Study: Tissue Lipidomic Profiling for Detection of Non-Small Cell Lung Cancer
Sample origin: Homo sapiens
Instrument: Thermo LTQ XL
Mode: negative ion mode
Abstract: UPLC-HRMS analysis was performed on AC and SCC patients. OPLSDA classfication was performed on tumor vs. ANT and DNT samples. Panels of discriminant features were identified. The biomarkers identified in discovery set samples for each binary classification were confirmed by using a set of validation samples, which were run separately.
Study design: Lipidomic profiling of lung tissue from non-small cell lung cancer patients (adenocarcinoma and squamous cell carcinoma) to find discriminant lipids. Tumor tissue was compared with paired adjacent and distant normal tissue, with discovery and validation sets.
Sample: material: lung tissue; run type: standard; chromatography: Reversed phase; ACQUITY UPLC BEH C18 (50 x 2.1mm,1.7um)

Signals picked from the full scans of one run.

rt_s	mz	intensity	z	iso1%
926	181.975	1.6e4	-	-
926	145.039	1.3e4	-	-
926	243.196	1.2e4	-	-
927	171.030	1.5e4	-	-
927	135.969	1.3e4	-	-
928	185.045	1.9e4	-	-
928	156.065	1.4e4	-	-
928	408.171	1.3e4	-	-
929	222.877	2.3e4	-	-
929	667.061	2.2e4	-	-
929	215.867	2.0e4	-	-
929	215.091	1.7e4	-	-
929	122.031	1.6e4	-	-
929	188.100	1.5e4	-	-
929	170.018	1.5e4	-	-
929	271.191	1.3e4	-	-
929	197.958	1.3e4	-	-
929	176.961	1.3e4	-	-
929	225.149	1.2e4	-	-
931	160.841	2.0e4	-	-
931	206.941	1.6e4	-	-
931	149.034	1.5e4	-	-
931	236.929	1.3e4	-	-
931	167.045	1.2e4	-	-
931	186.012	1.2e4	-	-
932	197.081	2.0e4	-	-
932	124.039	1.9e4	-	-
932	521.912	1.8e4	-	-
932	296.890	1.6e4	-	-
932	355.993	1.4e4	-	-
932	223.097	1.3e4	-	-
933	179.034	1.9e4	-	-
933	567.080	1.1e4	-	-
933	164.926	1.0e4	-	-
933	272.230	1.0e4	-	-
934	197.009	2.0e4	-	-
934	231.983	1.7e4	-	-
934	136.890	1.6e4	-	-
934	209.009	1.5e4	-	-
934	177.029	1.2e4	-	-
935	207.050	2.2e4	-	-
935	226.965	1.9e4	-	-
935	176.034	1.5e4	-	-
935	178.025	1.3e4	-	-
935	210.076	1.2e4	-	-
937	182.074	1.4e4	-	-
937	193.035	1.2e4	-	-
938	221.841	1.9e4	-	-
938	173.009	1.7e4	-	-
938	118.028	1.7e4	-	-
938	246.964	1.6e4	-	-
939	221.081	2.0e4	-	-
939	388.968	1.5e4	-	-
939	233.929	1.3e4	-	-
940	141.019	2.4e4	-	-
940	339.232	1.8e4	-	-
940	534.922	1.8e4	-	-
940	240.015	1.8e4	-	-
940	261.977	1.8e4	-	-
940	204.029	1.7e4	-	-
940	184.014	1.6e4	-	-
940	195.101	1.6e4	-	-
940	213.066	1.4e4	-	-
940	187.061	1.2e4	-	-
940	146.960	1.2e4	-	-
941	395.243	2.2e4	-	-
941	674.913	1.7e4	-	-
941	265.950	1.7e4	-	-
941	204.969	1.6e4	-	-
941	251.092	1.3e4	-	-
943	141.091	1.4e4	-	-
944	255.821	1.9e4	-	-
944	383.316	1.8e4	-	-
944	243.952	1.5e4	-	-
944	256.191	1.4e4	-	-
944	194.056	1.3e4	-	-
944	362.940	1.2e4	-	-
944	150.981	1.0e4	-	-
945	309.206	1.7e4	-	-
945	156.065	1.6e4	-	-
945	164.926	1.3e4	-	-
945	110.023	1.3e4	-	-
946	469.912	1.5e4	-	-
946	308.983	1.3e4	-	-
946	196.061	1.1e4	-	-
947	145.039	1.4e4	-	-
947	227.076	1.2e4	-	-
948	201.076	1.9e4	-	-
948	162.030	1.8e4	-	-
948	161.023	1.7e4	-	-
948	103.038	1.7e4	-	-
948	524.943	1.5e4	-	-
948	114.018	1.4e4	-	-
948	241.107	1.4e4	-	-
948	271.191	1.2e4	-	-
948	187.887	1.1e4	-	-
950	141.089	1.8e4	-	-
950	358.084	1.4e4	-	-
950	215.092	1.4e4	-	-
950	217.026	1.3e4	-	-
950	197.958	1.3e4	-	-
950	269.175	1.2e4	-	-
950	219.983	1.2e4	-	-
951	139.997	2.1e4	-	-
951	231.999	2.0e4	-	-
951	165.054	1.4e4	-	-
951	125.034	1.3e4	-	-
951	209.009	1.2e4	-	-
951	274.046	1.1e4	-	-
953	111.007	2.2e4	-	-
953	446.905	2.1e4	-	-
953	444.890	1.7e4	-	-
953	202.035	1.3e4	-	-
953	291.160	1.0e4	-	-
954	271.989	1.8e4	-	-
954	325.184	1.7e4	-	-
954	193.014	1.7e4	-	-
954	236.929	1.7e4	-	-
954	326.220	1.6e4	-	-
954	536.882	1.5e4	-	-
954	355.993	1.5e4	-	-
954	177.029	1.4e4	-	-
954	167.034	1.4e4	-	-
954	175.014	1.1e4	-	-
955	188.886	2.3e4	-	-
955	408.172	1.4e4	-	-
955	161.884	1.1e4	-	-
955	192.004	1.1e4	-	-
957	180.007	1.5e4	-	-
957	206.020	1.3e4	-	-
957	135.055	1.0e4	-	-
958	220.146	1.7e4	-	-
958	229.915	1.7e4	-	-
958	109.998	1.6e4	-	-
958	432.864	1.4e4	-	-
959	122.031	1.7e4	-	-
959	170.035	1.4e4	-	-
959	136.890	1.2e4	-	-
959	227.092	1.1e4	-	-
959	184.888	1.1e4	-	-
960	222.877	1.8e4	-	-
960	255.821	1.7e4	-	-
960	226.965	1.6e4	-	-
960	241.144	1.5e4	-	-
960	364.877	1.4e4	-	-
960	541.226	1.2e4	-	-
960	229.107	1.1e4	-	-
961	124.002	2.0e4	-	-
961	339.232	1.5e4	-	-
961	240.016	1.4e4	-	-
961	184.061	1.3e4	-	-
961	118.028	1.3e4	-	-
961	311.168	1.2e4	-	-
961	181.975	1.1e4	-	-
963	296.067	1.7e4	-	-
963	123.900	1.6e4	-	-
963	573.319	1.5e4	-	-
963	166.986	1.2e4	-	-
963	237.051	1.2e4	-	-
965	309.207	1.6e4	-	-
965	223.097	1.4e4	-	-
965	188.100	1.4e4	-	-
966	112.980	2.0e4	-	-
966	200.128	1.5e4	-	-
966	270.207	1.4e4	-	-
966	524.943	1.1e4	-	-
967	295.951	2.0e4	-	-
967	155.034	1.7e4	-	-
967	191.034	1.6e4	-	-
967	308.984	1.5e4	-	-
967	699.914	1.5e4	-	-
967	186.005	1.2e4	-	-
969	506.335	1.9e4	-	-
969	149.034	1.6e4	-	-
969	151.050	1.5e4	-	-
969	326.220	1.4e4	-	-
969	161.034	1.1e4	-	-
970	600.499	2.1e4	-	-
970	225.149	1.5e4	-	-
970	149.045	1.3e4	-	-
970	200.939	1.2e4	-	-
971	341.048	1.7e4	-	-
971	128.009	1.2e4	-	-
972	403.264	1.9e4	-	-
972	161.023	1.4e4	-	-
973	162.838	2.3e4	-	-
973	240.999	1.7e4	-	-
973	458.421	1.5e4	-	-
973	534.922	1.2e4	-	-
974	193.014	1.9e4	-	-
974	239.948	1.7e4	-	-
974	261.977	1.1e4	-	-
976	280.938	1.7e4	-	-
976	213.076	1.5e4	-	-
976	113.925	1.4e4	-	-
977	117.927	2.0e4	-	-
977	156.065	1.6e4	-	-
977	401.925	1.6e4	-	-
977	166.050	1.5e4	-	-
977	209.081	1.5e4	-	-
977	325.184	1.2e4	-	-
978	221.081	1.8e4	-	-
978	471.982	1.7e4	-	-
978	209.009	1.6e4	-	-
978	227.076	1.5e4	-	-
978	243.196	1.5e4	-	-
978	382.283	1.3e4	-	-
978	145.014	1.3e4	-	-
978	145.039	1.2e4	-	-
978	229.915	1.2e4	-	-
978	219.983	1.1e4	-	-
979	211.097	2.1e4	-	-
979	239.027	1.9e4	-	-
979	165.054	1.6e4	-	-
979	140.024	1.5e4	-	-
979	241.180	1.1e4	-	-
980	114.988	1.9e4	-	-
980	194.056	1.6e4	-	-
980	430.925	1.4e4	-	-
981	233.930	1.7e4	-	-
981	114.018	1.5e4	-	-
981	172.050	1.4e4	-	-
981	178.992	1.4e4	-	-
981	201.996	1.3e4	-	-
981	246.964	1.3e4	-	-
981	110.023	1.3e4	-	-
981	182.045	1.2e4	-	-
983	178.013	1.6e4	-	-
983	207.050	1.6e4	-	-
983	118.028	1.6e4	-	-
983	211.881	1.4e4	-	-
983	243.952	1.3e4	-	-
983	125.034	1.3e4	-	-
983	231.983	1.2e4	-	-
984	512.877	1.9e4	-	-
984	102.008	1.6e4	-	-
984	487.321	1.3e4	-	-
984	128.009	1.3e4	-	-
984	177.029	1.2e4	-	-
984	160.841	1.2e4	-	-
985	456.956	2.0e4	-	-
985	149.045	1.9e4	-	-
985	187.887	1.9e4	-	-
985	180.007	1.5e4	-	-
985	120.055	1.5e4	-	-
985	180.988	1.3e4	-	-
985	181.975	1.0e4	-	-
986	141.019	2.3e4	-	-
986	195.101	1.6e4	-	-
986	311.168	1.5e4	-	-
986	186.997	1.1e4	-	-
987	789.547	2.2e4	-	-
987	221.030	2.0e4	-	-
987	205.024	1.5e4	-	-
987	175.014	1.5e4	-	-
987	377.272	1.2e4	-	-
989	312.205	1.8e4	-	-
989	161.893	1.7e4	-	-
989	215.867	1.5e4	-	-
989	534.921	1.5e4	-	-
989	745.483	1.4e4	-	-
989	274.046	1.4e4	-	-
989	164.926	1.4e4	-	-
989	136.002	1.0e4	-	-
990	158.892	2.0e4	-	-
990	296.067	1.4e4	-	-
990	187.060	1.2e4	-	-
991	339.232	2.1e4	-	-
991	174.001	2.1e4	-	-
991	161.034	1.3e4	-	-
991	199.061	1.3e4	-	-
991	210.076	1.2e4	-	-
991	186.040	1.1e4	-	-
992	238.072	1.8e4	-	-
992	395.243	1.6e4	-	-
992	226.965	1.5e4	-	-
992	226.036	1.5e4	-	-
992	197.045	1.3e4	-	-
992	170.035	1.2e4	-	-
992	213.066	1.1e4	-	-
992	225.148	8.2e3	-	-
993	241.144	1.8e4	-	-
993	126.029	1.5e4	-	-
993	471.982	1.4e4	-	-
993	209.081	1.4e4	-	-
993	227.092	9.4e3	-	-
995	525.230	2.2e4	-	-
995	191.034	2.0e4	-	-
995	325.184	1.7e4	-	-
995	166.050	1.6e4	-	-
995	204.029	1.4e4	-	-
995	160.972	1.3e4	-	-
995	124.039	1.1e4	-	-
996	536.882	2.2e4	-	-
996	141.089	1.9e4	-	-
996	221.081	1.5e4	-	-
996	236.929	1.3e4	-	-
997	184.025	2.0e4	-	-
997	122.006	2.0e4	-	-
997	118.028	1.6e4	-	-
997	356.919	1.3e4	-	-
997	219.066	1.2e4	-	-
998	253.144	1.7e4	-	-
998	227.076	1.4e4	-	-
998	181.061	1.0e4	-	-
999	271.191	1.7e4	-	-
999	207.050	1.6e4	-	-
999	201.076	1.6e4	-	-
999	229.915	1.4e4	-	-
1000	239.949	1.7e4	-	-
1000	113.925	1.3e4	-	-
1000	573.318	1.3e4	-	-
1000	171.030	1.2e4	-	-
1000	149.975	1.1e4	-	-
1000	453.925	8.6e3	-	-
1002	182.045	1.6e4	-	-
1002	231.983	1.5e4	-	-
1002	178.013	1.3e4	-	-
1002	221.117	1.1e4	-	-
1002	134.986	1.1e4	-	-
1002	146.897	1.1e4	-	-
1003	225.112	2.3e4	-	-
1003	140.024	1.6e4	-	-
1003	182.074	1.4e4	-	-
1003	180.988	1.2e4	-	-
1003	524.942	1.2e4	-	-
1003	138.026	1.2e4	-	-
1003	114.018	1.1e4	-	-
1004	326.220	2.0e4	-	-
1004	164.894	2.0e4	-	-
1004	189.029	1.8e4	-	-
1004	274.046	1.8e4	-	-
1004	197.009	1.7e4	-	-
1004	200.056	1.6e4	-	-
1004	217.026	1.5e4	-	-
1004	121.942	1.1e4	-	-
1004	104.952	1.1e4	-	-
1005	112.980	2.1e4	-	-
1005	468.895	1.6e4	-	-
1005	274.960	1.6e4	-	-
1005	224.802	1.5e4	-	-
1005	229.107	1.2e4	-	-
1005	215.867	1.1e4	-	-
1006	187.133	1.9e4	-	-
1006	271.989	1.8e4	-	-
1006	203.940	1.5e4	-	-
1006	221.841	1.4e4	-	-
1006	407.043	1.4e4	-	-
1006	110.023	1.3e4	-	-
1006	244.984	1.3e4	-	-
1006	233.930	1.2e4	-	-
1006	177.054	1.1e4	-	-
1008	184.060	1.8e4	-	-
1008	251.092	1.7e4	-	-
1008	184.014	1.4e4	-	-
1008	117.007	1.1e4	-	-
1008	267.196	1.0e4	-	-
1009	714.842	2.0e4	-	-
1009	187.060	1.6e4	-	-
1009	161.977	1.5e4	-	-
1009	355.993	1.4e4	-	-
1009	194.056	1.2e4	-	-
1009	167.008	1.2e4	-	-
1009	400.908	1.0e4	-	-
1010	388.968	2.1e4	-	-
1010	172.050	2.0e4	-	-
1010	139.997	1.5e4	-	-
1010	362.940	1.3e4	-	-
1010	167.045	1.2e4	-	-
1010	191.034	1.1e4	-	-
1011	141.090	1.5e4	-	-
1011	240.999	1.5e4	-	-
1011	341.048	1.3e4	-	-
1011	173.045	1.3e4	-	-
1011	502.849	1.2e4	-	-
1011	161.034	1.1e4	-	-
1011	165.029	9.8e3	-	-
1012	103.038	1.8e4	-	-
1012	197.045	1.6e4	-	-
1012	162.838	1.4e4	-	-
1012	356.919	1.3e4	-	-
1013	263.165	2.3e4	-	-
1015	382.283	1.7e4	-	-
1015	243.196	1.6e4	-	-
1015	514.892	1.6e4	-	-
1015	582.879	1.5e4	-	-
1015	470.151	1.5e4	-	-
1015	181.975	1.3e4	-	-
1015	149.045	1.2e4	-	-
1015	674.912	1.1e4	-	-
1015	197.807	1.1e4	-	-
1016	211.133	1.5e4	-	-
1016	156.065	1.4e4	-	-
1017	366.874	1.6e4	-	-
1017	195.101	1.4e4	-	-
1017	566.899	9.5e3	-	-
1017	228.959	8.9e3	-	-
1018	200.939	1.4e4	-	-
1018	184.060	1.3e4	-	-
1018	176.034	1.2e4	-	-
